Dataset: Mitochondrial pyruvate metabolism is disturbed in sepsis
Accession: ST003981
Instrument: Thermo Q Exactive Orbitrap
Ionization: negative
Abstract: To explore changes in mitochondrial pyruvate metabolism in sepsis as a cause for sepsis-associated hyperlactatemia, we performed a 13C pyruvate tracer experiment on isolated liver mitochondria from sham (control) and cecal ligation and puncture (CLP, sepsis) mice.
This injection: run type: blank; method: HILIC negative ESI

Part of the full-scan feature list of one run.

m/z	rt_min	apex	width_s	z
393.293	32.92	1.6e6	12	-
280.246	32.92	1.3e6	33	-
510.416	32.92	1.2e6	18	-
335.269	32.93	6.9e6	26	1
501.427	32.93	1.5e6	38	-
75.009	32.95	2.3e6	70	-
331.266	32.96	2.0e7	117	1
345.281	32.96	1.6e7	120	1
431.340	32.96	1.1e7	13	1
445.353	32.96	4.3e6	70	1
438.358	32.97	2.1e7	17	1
456.388	32.97	1.4e7	18	1
506.379	32.97	4.4e6	126	-
697.438	32.97	1.7e6	121	1
483.380	32.97	1.3e6	19	-
521.119	32.98	1.2e6	75	-
378.336	32.99	3.8e6	17	1
397.370	32.99	1.2e6	14	-
495.416	33.00	1.5e6	27	-
393.293	33.01	1.6e6	9	-
818.589	33.02	3.0e6	121	-
313.077	33.03	1.4e6	15	-
279.243	33.05	6.9e6	32	-
424.389	33.06	5.3e6	21	1
457.364	33.06	4.4e6	29	1
465.406	33.06	3.0e6	15	1
393.284	33.06	3.0e6	193	-
346.285	33.06	3.0e6	7	-
900.777	33.06	1.5e6	13	-
705.552	33.06	1.4e6	52	-
525.427	33.06	1.3e6	19	-
469.364	33.07	5.0e6	19	-
483.416	33.07	1.5e6	18	1
554.454	33.09	1.4e6	33	-
403.306	33.10	1.3e6	81	-
470.368	33.10	1.3e6	22	-
568.506	33.11	7.2e6	14	1
377.271	33.12	4.5e6	182	-
407.300	33.12	1.2e6	127	-
505.374	33.13	1.6e7	131	-
484.411	33.13	1.9e6	23	-
819.593	33.13	1.5e6	121	-
451.353	33.13	1.3e6	19	1
527.407	33.15	2.3e6	19	1
393.293	33.15	1.5e6	5	-
364.263	33.16	1.4e6	93	-
523.412	33.18	1.9e6	77	1
801.710	33.19	2.1e6	13	1
156.012	33.20	4.7e6	437	-
393.293	33.20	1.4e6	5	-
254.248	33.22	1.4e6	16	-
469.437	33.23	1.3e7	16	1
411.358	33.24	1.2e6	35	-
492.405	33.25	5.0e6	15	1
346.284	33.25	2.7e6	17	-
393.293	33.25	1.4e6	7	-
489.358	33.27	1.2e6	15	-
526.459	33.28	5.5e6	41	1
466.437	33.29	1.8e6	15	-
283.253	33.29	1.6e6	10	-
213.078	33.30	9.4e6	333	-
283.254	33.33	3.6e6	7	-
283.274	33.33	1.3e6	17	-
807.600	33.35	2.0e6	19	-
445.316	33.35	1.2e6	17	-
629.554	33.36	5.9e6	18	1
729.624	33.36	3.9e6	18	-
393.292	33.36	1.1e6	14	-
329.268	33.38	1.9e6	15	1
343.283	33.38	1.1e6	16	-
615.539	33.39	2.1e7	18	1
567.536	33.39	1.1e7	14	1
516.406	33.39	3.1e6	14	-
381.258	33.39	2.0e6	45	-
730.627	33.39	2.0e6	18	1
481.330	33.39	2.0e6	34	-
502.414	33.39	1.9e6	15	-
499.367	33.39	1.2e6	17	1
808.603	33.39	1.2e6	20	1
365.266	33.41	1.8e6	27	1
283.255	33.44	3.5e6	15	-
486.391	33.45	2.0e6	18	1
214.070	33.49	4.3e6	285	-
405.324	33.51	1.2e6	26	-
429.369	33.52	9.0e6	29	1
309.290	33.52	1.5e6	33	1
369.347	33.53	1.9e6	27	1
537.463	33.53	1.2e6	30	-
346.284	33.58	2.3e6	6	-
393.293	33.60	1.2e6	14	-
504.430	33.62	2.2e6	56	-
528.474	33.63	1.4e7	50	1
408.395	33.63	1.3e6	27	1
570.522	33.64	2.5e6	39	1
900.777	33.64	1.3e6	15	-
569.510	33.65	2.2e6	18	-
393.292	33.65	1.2e6	7	-
568.506	33.68	6.2e6	19	-
463.389	33.68	1.9e6	49	-
140.108	33.68	1.4e6	23	-
564.475	33.69	3.5e6	41	-
509.432	33.71	2.9e6	26	-
393.293	33.74	1.3e6	9	-
346.285	33.77	2.6e6	21	-
123.012	33.77	1.6e6	141	-
395.363	33.82	1.7e6	22	-
528.438	33.85	1.3e6	41	-
565.479	33.89	1.3e6	39	-
492.405	33.91	4.2e6	18	1
453.388	33.91	1.2e6	15	-
392.363	33.92	1.8e6	18	-
452.385	33.94	4.1e6	19	-
87.009	33.95	4.0e6	10	-
578.491	33.98	6.6e6	25	1
594.485	33.99	1.2e6	32	1
471.380	34.00	1.7e6	26	-
498.427	34.00	1.1e6	25	-
75.009	34.03	2.2e6	3	-
580.470	34.03	2.1e6	26	-
346.285	34.03	1.9e6	11	-
468.453	34.05	2.5e6	49	1
542.454	34.07	2.8e6	22	1
408.347	34.17	2.4e6	19	1
556.470	34.17	2.3e6	40	1
453.369	34.17	1.7e6	22	1
85.030	34.18	1.2e6	11	-
108.996	34.25	2.7e6	151	-
115.921	34.26	2.3e7	3	-
130.944	34.26	1.3e7	12	-
87.009	34.27	4.6e6	30	-
96.960	34.27	1.2e6	33	-
169.017	34.33	2.0e6	41	-
130.944	34.43	1.2e7	19	-
115.921	34.46	2.2e7	5	-
113.022	34.46	3.6e6	33	-
115.921	34.48	2.3e7	10	-
210.999	34.48	1.4e6	61	-
99.006	34.55	1.1e6	26	-
181.009	34.57	2.2e6	19	-
263.011	34.61	4.8e6	12	1
277.027	34.61	1.3e6	10	-
248.996	34.61	1.2e6	10	-
345.013	34.62	4.7e6	11	-
169.048	34.62	3.6e6	29	1
330.998	34.62	1.7e6	7	-
115.921	34.64	1.8e7	2	-
209.004	34.64	3.3e6	21	-
427.018	34.64	1.8e6	12	1
127.001	34.65	1.3e7	29	-
373.009	34.65	3.1e6	15	-
387.024	34.67	1.2e7	16	-
469.029	34.67	5.1e6	14	-
291.006	34.67	4.8e6	18	-
455.013	34.70	1.3e6	15	-
388.028	34.70	1.3e6	16	1
115.921	34.70	1.9e7	5	-
551.032	34.71	1.8e6	14	1
141.020	34.74	1.3e6	9	-
115.921	34.79	1.9e7	6	-
100.934	34.79	5.9e6	70	-
131.035	34.79	4.5e6	70	-
299.005	34.93	1.6e6	6	-
365.030	34.96	1.6e6	18	-
202.026	34.97	2.3e6	24	1
283.027	34.98	4.5e6	20	1
201.025	34.99	1.8e7	25	1
101.024	34.99	4.6e6	70	-
156.991	35.00	1.9e6	49	-
115.921	35.04	1.8e7	7	-
187.010	35.04	1.6e6	25	1
115.921	35.10	1.8e7	3	-
115.921	35.14	1.9e7	6	-
231.978	35.15	7.1e6	32	-
299.005	35.15	4.1e6	32	-
204.955	35.15	2.5e6	29	-
189.979	35.26	1.3e6	31	-
221.983	35.27	2.1e6	27	-
207.967	35.27	1.3e6	31	-
113.024	35.28	3.1e6	196	-
145.942	35.28	1.1e6	25	-
232.975	35.29	8.7e6	35	1
263.993	35.29	2.9e6	28	1
202.987	35.29	2.9e6	45	1
158.939	35.37	5.5e6	46	-
113.024	35.37	3.2e6	6	-
393.962	35.43	1.2e6	56	-
115.921	35.44	1.7e7	6	-
115.921	35.57	1.5e7	3	-
115.921	35.59	1.9e7	5	-
116.929	35.60	6.4e6	56	-
113.024	35.60	3.0e6	27	-
141.017	35.62	2.1e7	2	-
141.017	35.69	2.2e7	10	-
115.921	35.73	1.7e7	6	-
115.921	35.83	1.7e7	7	-
141.017	35.87	1.9e7	4	-
130.944	35.88	7.2e6	54	-
100.934	35.88	4.5e6	54	-
131.035	35.88	4.0e6	54	-
115.921	35.89	1.6e7	13	-
